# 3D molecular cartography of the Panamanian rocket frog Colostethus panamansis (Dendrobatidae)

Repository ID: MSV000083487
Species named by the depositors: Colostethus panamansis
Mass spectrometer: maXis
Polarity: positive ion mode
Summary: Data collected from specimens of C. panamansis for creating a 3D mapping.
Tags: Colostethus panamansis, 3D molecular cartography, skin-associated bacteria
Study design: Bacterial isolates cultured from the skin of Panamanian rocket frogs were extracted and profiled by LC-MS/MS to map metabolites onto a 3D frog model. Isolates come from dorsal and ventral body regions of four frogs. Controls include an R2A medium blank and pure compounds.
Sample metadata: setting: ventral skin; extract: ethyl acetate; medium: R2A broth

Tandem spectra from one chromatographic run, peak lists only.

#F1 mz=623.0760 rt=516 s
331.9542 14
393.9710 22
413.9775 16
415.9735 13
455.9879 24
475.9933 23
477.9898 39
540.0048 100
541.0091 11
558.0162 36

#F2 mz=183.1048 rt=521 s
115.0544 100
117.9377 9
120.0419 16
120.0586 13
138.0926 13
140.0381 10
142.0607 14
154.0986 11
156.0859 12
168.0692 43

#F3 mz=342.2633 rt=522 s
153.1397 53
169.0628 17
171.1119 43
181.1343 25
183.1510 100
209.1291 34
210.1345 17
211.1081 34
212.1071 16
229.1573 21

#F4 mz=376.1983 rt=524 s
102.0557 32
172.0862 17
182.0462 14
197.1270 17
216.0740 14
217.0814 32
243.0876 100
244.0912 23
263.1406 81
264.1422 15

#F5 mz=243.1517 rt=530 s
95.0596 4
129.0671 19
130.0696 8
151.1242 52
152.1269 7
181.1049 5
197.1282 100
198.1309 9
225.1300 7

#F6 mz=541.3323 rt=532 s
197.1290 41
211.1442 41
229.1515 38
245.1242 38
261.1248 32
279.1699 45
283.1061 100
284.0753 44
348.1577 73
455.2101 35

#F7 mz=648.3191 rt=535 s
128.0704 25
138.0556 38
168.0656 21
173.0925 32
186.0761 29
191.1025 98
257.1109 26
301.1392 60
320.1448 100
463.2039 56

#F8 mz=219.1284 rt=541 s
103.0546 18
105.0702 10
113.0358 15
120.0807 100
121.0833 16
128.0580 5
130.0696 5
131.0518 6
146.0969 14
172.9906 5

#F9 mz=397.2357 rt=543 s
116.0717 100
141.0653 11
210.1139 22
211.1192 8
211.1482 24
212.1547 10
229.1565 27
237.0644 15
241.0880 9
266.1071 10

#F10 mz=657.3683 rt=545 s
211.1436 14
336.1552 11
337.1537 10
556.2734 100
557.2745 30
558.2830 13
595.3199 80
596.3234 27
613.2935 26
639.3165 18

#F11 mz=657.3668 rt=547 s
252.0730 14
336.1564 20
362.1669 36
459.2239 19
556.2726 100
557.2769 33
595.3190 73
596.3186 34
613.2997 20
639.3026 18

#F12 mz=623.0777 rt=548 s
331.9538 11
393.9713 21
413.9755 15
415.9721 14
455.9882 18
475.9954 21
477.9916 37
540.0056 100
541.0113 13
558.0168 32

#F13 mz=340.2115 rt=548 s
110.0722 5
116.0710 39
137.0227 6
181.0969 100
182.1024 9
197.1281 21
209.0917 38
211.1471 6
229.1524 16
236.1600 5

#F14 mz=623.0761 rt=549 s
331.9549 12
393.9717 22
413.9790 14
415.9738 17
455.9866 19
475.9952 21
477.9894 47
540.0051 100
541.0082 14
558.0162 31

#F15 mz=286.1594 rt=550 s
113.0346 20
113.1066 79
114.0413 8
114.1143 7
141.1027 100
169.0961 51
170.1027 15
211.1083 47
212.1136 13
223.0551 7

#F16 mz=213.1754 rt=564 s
98.0587 7
113.0370 13
114.0904 11
120.0835 12
140.1435 100
141.1477 18
154.0797 9
168.1382 20
185.1671 20
194.0770 7

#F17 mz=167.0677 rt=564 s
116.0038 6
120.0819 23
122.9943 7
124.0487 7
133.0129 49
134.0148 11
149.0435 15
151.0231 100
151.0990 7
152.0292 11

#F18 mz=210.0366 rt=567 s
120.0802 16
121.0643 10
133.1028 7
136.0217 14
137.0260 12
137.1068 7
164.0153 100
180.0567 11
192.0124 42
208.0470 7

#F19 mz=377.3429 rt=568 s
204.1744 5
290.2122 5
306.2427 29
307.2455 6
308.2578 22
309.2645 4
360.2899 100
361.2931 22

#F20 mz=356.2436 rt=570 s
129.0653 51
132.1026 34
140.0708 13
141.1026 9
170.1724 8
191.1109 13
197.1289 100
198.1304 15
211.1078 9
215.0928 8

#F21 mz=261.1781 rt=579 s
103.0586 9
113.0302 7
114.0409 9
114.0927 11
120.0811 100
121.0821 14
132.0825 15
188.1423 42
189.1518 12
216.1391 11

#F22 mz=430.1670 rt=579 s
183.0506 5
188.0677 5
251.0555 5
253.0700 7
268.1034 5
279.0526 6
296.0766 100
297.0764 22
298.0793 5
412.1348 7

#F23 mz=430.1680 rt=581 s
113.0590 12
184.0775 13
189.0881 13
225.0783 13
259.0035 12
271.0987 17
296.0772 100
297.0626 17
303.1352 12
412.1234 13

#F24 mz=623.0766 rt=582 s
331.9539 12
393.9713 19
413.9758 11
415.9739 12
455.9866 15
475.9932 22
477.9896 42
540.0070 100
541.0075 13
558.0169 32

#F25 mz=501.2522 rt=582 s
102.0570 58
130.0503 23
148.0621 44
195.0754 25
197.1271 100
225.1209 30
241.0827 64
252.1566 16
259.0935 63
260.0911 16

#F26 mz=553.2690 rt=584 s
120.0805 67
159.0947 13
166.0855 100
167.0925 9
202.0879 19
203.0886 9
231.1136 71
232.1149 18
277.1183 92
278.1180 9

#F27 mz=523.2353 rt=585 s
120.0807 21
136.0725 20
152.0578 34
247.1043 31
265.1174 23
348.1203 21
348.1525 26
376.1440 51
394.1573 100
395.1530 20

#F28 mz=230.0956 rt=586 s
108.0466 5
112.0195 4
131.0159 4
158.0270 33
183.0914 18
184.0955 7
186.0592 6
212.0370 100
213.0453 10
214.0295 7

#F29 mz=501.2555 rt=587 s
102.0566 42
130.0502 25
148.0589 31
197.1285 100
198.1326 24
213.0889 17
225.1216 24
227.0634 15
241.0820 69
259.0927 73

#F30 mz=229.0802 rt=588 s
108.0452 10
131.0151 4
158.0270 37
183.0921 13
212.0357 100
213.0410 11
214.0403 5

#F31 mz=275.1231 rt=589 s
129.0681 10
156.0797 24
159.0921 12
168.0836 15
184.0762 100
185.0772 21
196.0778 11
202.0867 54
203.0904 15
240.0674 19

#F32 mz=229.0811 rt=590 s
107.0564 7
125.0707 11
130.0630 11
158.0266 32
183.0901 18
186.0633 6
195.0411 8
212.0352 100
213.0380 16
214.0338 10

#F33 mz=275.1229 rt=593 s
129.0714 11
130.0642 18
156.0801 34
159.0937 17
168.0810 9
170.0593 10
184.0758 100
185.0795 8
196.0761 11
202.0876 51

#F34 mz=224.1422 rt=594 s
126.0545 18
135.0560 29
156.0791 24
163.0415 21
181.0752 75
191.0032 53
198.1060 19
207.0307 38
208.0882 100
209.0153 50

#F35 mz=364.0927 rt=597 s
133.1014 5
152.0571 100
153.0380 6
153.0596 11
164.9970 13
170.1181 5
206.0845 5
208.1002 6
213.0186 5
268.1287 6

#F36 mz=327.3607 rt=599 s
239.2365 6
256.2663 12
310.3109 100
311.3159 15

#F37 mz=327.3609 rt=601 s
239.2354 5
256.2651 10
310.3099 100
311.3136 24

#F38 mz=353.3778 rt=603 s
117.0623 5
120.0816 6
142.1231 5
151.0823 5
195.1481 8
248.1224 6
296.2893 7
336.3273 100
337.3302 27
346.8255 5

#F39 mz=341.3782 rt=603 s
104.0534 10
135.0907 5
183.1784 12
187.1517 5
199.1086 9
240.2308 100
256.2617 8
280.3008 6
324.3270 30
325.3234 16

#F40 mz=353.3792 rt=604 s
95.0892 6
336.3283 100
337.3297 25
338.3357 5

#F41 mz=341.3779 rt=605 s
95.0869 14
137.0271 18
149.1082 10
180.0874 9
238.0905 8
240.2315 100
241.2370 14
256.2647 10
296.1466 8
324.3300 20

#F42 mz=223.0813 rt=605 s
99.0575 55
132.9634 59
133.0129 54
164.0859 59
165.0214 59
190.9962 93
199.9632 56
207.0313 92
207.1204 60
208.0319 100

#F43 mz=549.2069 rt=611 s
144.0820 15
159.0934 17
173.0546 11
188.0715 24
205.0946 12
216.9829 16
242.2881 10
283.9471 11
300.0554 100
503.1527 17

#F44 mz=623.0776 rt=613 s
289.9449 11
393.9700 24
413.9774 20
415.9742 15
455.9869 21
475.9919 27
477.9896 49
540.0065 100
541.0068 15
558.0133 34

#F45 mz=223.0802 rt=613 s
137.0719 63
139.0862 39
176.9963 26
183.0777 35
190.9984 100
192.0044 35
207.0340 74
208.0310 42
209.0121 67
210.9953 24

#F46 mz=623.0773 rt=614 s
331.9551 12
393.9715 23
413.9774 18
415.9708 15
455.9854 19
475.9949 30
477.9882 42
540.0065 100
541.0114 12
558.0181 38

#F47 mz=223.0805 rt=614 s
137.0707 19
151.0217 12
181.1270 14
191.0006 43
192.0027 18
207.0362 86
208.0281 15
209.0139 100
210.0159 25
211.0131 29

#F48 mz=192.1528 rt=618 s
103.0560 8
107.0512 10
119.0483 100
128.0470 13
135.0436 16
135.0906 8
142.9835 7
145.0401 9
146.0618 7
147.0560 7

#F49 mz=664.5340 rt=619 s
95.0845 8
123.1160 7
196.0946 7
211.2021 15
239.2317 8
254.2447 17
343.1628 15
523.4757 100
524.4748 28
622.0250 29

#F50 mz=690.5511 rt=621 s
107.0467 8
152.0575 8
227.1105 8
265.2526 16
366.1262 12
380.1565 8
541.3032 8
549.4884 100
550.4999 48
688.2888 8

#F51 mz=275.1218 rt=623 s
130.0682 12
156.0801 40
159.0948 19
160.0940 12
168.0839 26
178.0879 25
182.0611 13
184.0771 100
202.0887 69
203.0961 16

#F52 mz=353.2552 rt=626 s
139.0461 78
140.0686 72
174.0615 77
190.0610 73
261.0867 63
306.1735 80
308.3249 82
335.2208 83
338.3384 100
351.2090 78

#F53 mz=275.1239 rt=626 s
130.0685 9
155.0749 9
156.0808 37
159.0893 10
179.1133 13
184.0765 100
185.0802 25
196.0755 9
202.0862 39
235.1690 27

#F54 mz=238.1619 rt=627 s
109.0627 7
119.0862 9
136.1113 24
148.0749 9
178.1230 100
179.1246 5
220.0097 5

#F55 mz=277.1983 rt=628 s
156.0786 43
157.0837 17
159.0881 12
168.0804 20
179.1094 43
184.0742 41
185.0803 16
202.0865 27
235.1705 100
236.1716 21

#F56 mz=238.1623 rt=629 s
109.0662 14
119.0861 5
136.1115 22
148.0754 12
178.1224 100
179.1245 5

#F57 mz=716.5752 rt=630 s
97.1005 8
231.0647 5
256.0723 5
280.2673 6
285.0846 8
311.2529 5
359.1316 5
575.5045 100
576.5038 41
577.4984 15

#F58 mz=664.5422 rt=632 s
95.0859 9
109.1018 6
123.1164 12
211.2028 9
239.2417 6
351.2229 5
523.4711 100
524.4743 35
525.4763 9
622.0224 5

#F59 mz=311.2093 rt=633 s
109.1010 8
125.0633 11
142.0456 8
151.1089 10
153.0548 15
153.0908 12
209.1179 100
218.8712 15
219.1004 8
266.1645 9

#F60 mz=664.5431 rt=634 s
95.0854 7
211.2020 13
239.2431 9
254.2444 6
285.2433 9
313.2745 6
523.4711 100
524.4738 40
525.4867 6
622.0245 8

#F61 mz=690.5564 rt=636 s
121.1031 5
137.1340 5
239.2352 10
280.2607 6
437.1900 20
438.1982 7
549.4882 100
550.4896 37
551.4857 9

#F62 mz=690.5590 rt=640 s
95.0840 7
121.1027 4
135.1159 8
219.2135 4
237.2211 10
280.2628 10
311.2562 7
549.4911 100
550.4929 36
551.4916 18

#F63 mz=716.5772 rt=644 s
219.2124 6
237.2215 15
248.2507 4
339.2929 4
575.5054 100
576.5050 41
577.5034 9

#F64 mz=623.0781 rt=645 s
331.9558 13
393.9713 24
413.9797 16
415.9718 15
455.9878 18
475.9951 23
477.9906 42
540.0060 100
541.0065 14
558.0162 33

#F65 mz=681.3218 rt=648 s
152.0574 36
159.0904 27
222.0986 31
337.2393 29
338.0826 31
461.1583 36
591.2784 100
635.2748 31
678.4614 36
679.4558 66

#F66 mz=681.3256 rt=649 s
333.1988 27
335.2162 29
351.2172 30
407.0998 28
591.2724 72
592.2868 28
622.0212 56
635.2685 52
679.2946 27
679.4528 100

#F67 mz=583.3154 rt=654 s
97.0647 62
132.9864 74
210.1463 62
215.0855 58
235.1323 58
241.0929 66
245.0832 89
254.1039 60
315.1968 55
558.0122 100

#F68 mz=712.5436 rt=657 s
120.9655 6
164.0133 14
237.2236 4
280.2690 4
339.2908 5
549.4842 9
550.4971 5
571.4702 13
575.5040 100

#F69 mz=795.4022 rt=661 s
231.1373 30
279.2032 37
315.1332 47
319.1675 39
452.1476 31
469.2346 31
469.4167 33
518.1738 31
705.3452 100
708.5239 44

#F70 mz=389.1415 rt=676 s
116.0700 6
167.0559 11
207.0383 11
223.0653 46
224.0618 9
225.0430 100
226.0413 22
227.0301 6
299.0575 33
300.0573 6

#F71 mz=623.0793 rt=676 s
331.9548 12
393.9688 21
413.9783 12
415.9746 11
455.9878 19
475.9974 17
477.9890 36
540.0056 100
541.0086 12
558.0181 34

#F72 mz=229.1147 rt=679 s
115.0540 12
143.0735 6
146.0638 8
172.0797 6
183.0917 100
184.0940 13
185.1067 7
187.0673 7
211.1023 9
214.0875 7

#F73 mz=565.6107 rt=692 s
201.0391 7
281.2986 21
282.2798 100
283.2876 18
299.3016 15
310.3126 85
311.3137 33
322.3118 10
327.3323 29
563.3560 8

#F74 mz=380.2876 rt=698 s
178.1172 21
192.1374 34
218.1519 23
234.1121 28
236.1299 21
279.1758 28
291.1715 38
316.2605 100
336.2285 74
365.2303 28

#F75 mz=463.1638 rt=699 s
211.0302 16
223.0635 47
225.0436 100
226.0423 17
226.1530 12
227.0182 17
299.0620 85
300.0648 19
301.0612 15
355.0655 11

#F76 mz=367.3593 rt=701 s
114.0910 100
131.1188 52
132.1225 6
179.0694 5
206.0873 6
212.0992 5
250.0222 5
308.2979 44
309.2943 14
325.3215 7

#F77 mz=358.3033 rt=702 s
105.0363 15
136.0732 6
144.0479 9
184.0679 6
188.0700 8
294.2822 100
295.2810 27
312.1867 8
338.3414 6
341.3481 6

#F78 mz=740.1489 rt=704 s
120.9669 27
164.0073 69
185.0782 26
242.1367 73
575.5089 39
597.4832 100
598.4871 33
695.4649 33
696.4645 26
738.5073 55

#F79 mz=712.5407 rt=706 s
120.9658 22
164.0101 38
413.2053 9
549.4861 59
550.4936 24
571.4728 35
572.4705 29
575.5049 100
669.4493 30
670.4434 10

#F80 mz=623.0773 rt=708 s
331.9555 11
351.9584 10
393.9716 20
413.9801 14
415.9728 11
455.9883 20
475.9941 26
477.9914 35
540.0068 100
558.0151 29

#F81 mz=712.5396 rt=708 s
120.9662 27
164.0078 66
413.2055 11
549.4838 39
550.4946 26
571.4659 50
572.4694 22
575.5037 100
669.4478 40
670.4480 14

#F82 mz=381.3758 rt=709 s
128.1075 48
129.1138 6
145.1335 100
146.1360 6
225.1635 5
234.1117 6
291.1728 16
322.3105 15
336.2268 10
339.3356 14

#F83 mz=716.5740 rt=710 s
237.2241 6
265.2491 7
280.2655 8
311.2578 5
339.2924 5
403.3252 5
550.4902 5
575.5033 100
576.5072 40
577.5117 11

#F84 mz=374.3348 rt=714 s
97.0676 9
98.1038 9
103.0566 14
121.0665 100
137.1312 8
141.0500 8
149.0600 10
267.1034 10
300.0606 11
308.2949 15

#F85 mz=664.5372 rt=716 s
95.0855 6
111.1168 4
211.1995 5
239.2401 5
254.2462 9
285.2460 4
523.4708 100
524.4716 26
525.4743 7
661.4495 6

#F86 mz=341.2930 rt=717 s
113.0672 75
123.0786 79
123.1156 70
150.0893 69
157.0946 78
167.0939 78
249.0025 76
253.0966 100
309.1485 69
339.2318 81

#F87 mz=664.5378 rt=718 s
137.1303 5
151.1480 5
211.2065 11
221.2219 6
313.2657 5
495.2565 6
523.4724 100
524.4811 29
525.4777 10
552.3343 6

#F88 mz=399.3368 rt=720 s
101.0817 28
150.0934 31
159.1196 45
205.1517 28
239.0608 40
250.0730 35
267.1493 39
285.0633 28
336.2245 100
337.2309 64

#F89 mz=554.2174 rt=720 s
223.0633 89
224.0637 20
225.0442 90
226.0420 18
281.0510 20
285.0098 67
299.0625 100
300.0638 32
355.0691 93
356.0720 32

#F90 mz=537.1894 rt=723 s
167.0593 9
223.0627 24
225.0467 19
281.2927 11
282.2812 100
283.2795 16
285.0080 28
299.0638 16
355.0691 49
356.0764 11

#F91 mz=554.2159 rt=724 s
223.0648 90
224.0653 19
225.0434 89
281.0509 23
285.0132 59
286.0108 26
299.0624 100
300.0648 27
355.0717 93
356.0697 38

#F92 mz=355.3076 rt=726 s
109.0974 24
144.0787 17
174.9648 22
175.0840 100
189.1005 21
193.1244 19
245.1378 21
255.1147 19
308.1337 18
311.2029 17

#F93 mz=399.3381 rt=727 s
113.0682 37
123.0412 68
140.9831 36
163.0727 37
170.0695 39
178.1770 35
184.0824 39
218.1554 36
261.0872 36
336.2282 100

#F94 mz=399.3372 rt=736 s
144.0794 42
179.0742 17
209.0774 20
211.1433 18
251.0945 20
291.1716 100
336.2282 57
337.2321 48
397.2284 17
397.2720 22

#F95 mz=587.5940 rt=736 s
121.0809 52
124.0863 72
134.0876 76
250.1800 60
291.0940 47
457.2153 61
529.4780 57
584.4139 100
584.8881 75
585.4358 83

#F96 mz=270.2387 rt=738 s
98.0603 10
140.1064 16
167.1149 18
168.1013 41
168.1290 10
207.1502 33
224.1282 9
225.1584 100
226.1020 8
226.1574 16

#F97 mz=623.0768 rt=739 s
331.9577 15
351.9571 11
393.9666 22
413.9803 12
415.9729 14
455.9876 18
475.9907 22
477.9888 36
540.0056 100
558.0203 28

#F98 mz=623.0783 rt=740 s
351.9557 13
393.9681 38
413.9717 16
415.9754 18
455.9858 16
475.9902 25
477.9872 43
540.0069 100
541.0047 18
558.0159 37

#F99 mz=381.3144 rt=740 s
178.0931 26
234.1141 36
236.1272 26
253.1006 20
291.1725 100
292.1711 17
308.2330 25
336.2249 60
337.2332 24
379.2663 17

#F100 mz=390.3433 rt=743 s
109.1028 100
125.1312 56
128.1063 48
151.1241 54
167.1371 48
245.0875 54
291.0996 46
301.2823 77
319.3007 61
320.2984 61

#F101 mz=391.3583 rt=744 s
97.0993 97
118.9091 76
127.0750 70
135.1140 73
137.0978 74
228.0220 68
232.0272 75
233.2234 100
272.1916 79
349.2039 89

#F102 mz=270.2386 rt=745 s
98.0597 11
140.1105 14
167.1134 12
168.1028 29
169.0890 15
207.1508 15
212.1292 9
224.1222 7
225.1606 100
226.1425 32

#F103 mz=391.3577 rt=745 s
107.0922 74
113.0555 95
151.1061 72
159.0850 73
165.0566 77
195.1790 92
248.1067 92
248.9897 71
261.0593 80
299.0523 100

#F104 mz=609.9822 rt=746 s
115.0762 29
117.0911 47
175.1358 31
234.1748 28
291.2205 29
355.0741 100
356.0695 31
357.0677 34
371.1068 35
400.9839 30

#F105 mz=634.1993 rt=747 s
225.0449 66
227.0423 30
287.0065 41
301.0573 43
357.0727 100
358.0678 48
359.0634 60
360.0294 34
361.0250 45
362.0247 34

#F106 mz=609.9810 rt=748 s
117.0908 61
175.1310 47
233.1749 34
299.0646 46
328.3472 25
355.0693 100
356.0695 38
359.2184 26
371.1006 48
373.0850 25

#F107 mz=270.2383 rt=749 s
112.0774 8
140.1093 17
167.1153 7
168.0754 6
168.1022 38
207.1504 16
224.1255 5
225.1308 5
225.1601 100
226.1436 14

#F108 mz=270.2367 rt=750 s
126.0959 10
140.1062 29
167.1196 15
168.1030 41
169.0864 14
195.1413 10
207.1502 20
224.1285 9
225.1592 100
226.1468 37

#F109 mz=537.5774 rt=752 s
236.9951 4
281.2943 19
282.2803 100
283.2831 19
299.3080 17
300.3127 5
461.2744 7
535.1717 5

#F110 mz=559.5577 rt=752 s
115.0726 72
145.0829 85
173.0732 78
209.0801 75
229.0497 75
267.1106 71
305.1806 99
515.3360 79
557.4329 89
557.4612 100

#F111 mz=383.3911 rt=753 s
112.0757 24
128.1051 34
145.1326 50
234.1134 45
291.1685 53
292.1777 13
318.2753 23
324.3281 12
336.2317 52
381.2881 100

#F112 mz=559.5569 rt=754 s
109.1019 62
131.0107 49
132.9849 49
235.0986 54
237.1113 59
239.1409 61
383.0724 50
440.2193 55
517.2855 67
557.4397 100

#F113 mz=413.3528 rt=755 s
149.1365 72
156.1353 80
223.0877 76
249.1232 73
263.1432 80
317.1384 70
347.3068 91
353.2242 73
371.1479 96
411.1972 100

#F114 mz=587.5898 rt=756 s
235.1347 87
303.1607 87
314.1772 76
315.1381 81
319.1244 100
356.0012 76
380.1749 77
392.3163 78
562.3339 79
569.3912 74

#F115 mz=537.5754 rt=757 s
281.2911 12
282.2811 100
283.2825 33
284.2917 4
299.3063 17
300.3072 7

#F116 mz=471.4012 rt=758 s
154.9679 59
219.0743 70
241.0947 90
243.0330 55
255.1256 72
391.3015 57
395.1849 56
399.2766 63
469.2011 100
469.3493 54

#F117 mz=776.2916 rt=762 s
167.0553 14
223.0630 27
225.0422 23
285.0081 26
299.0632 54
355.0712 100
356.0703 25
359.0302 37
371.1001 30
429.0868 16

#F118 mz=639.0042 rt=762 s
109.1020 22
117.0920 100
118.0977 21
135.0979 21
175.1328 83
309.3255 20
313.1251 19
389.2532 41
503.3116 20
628.8507 20
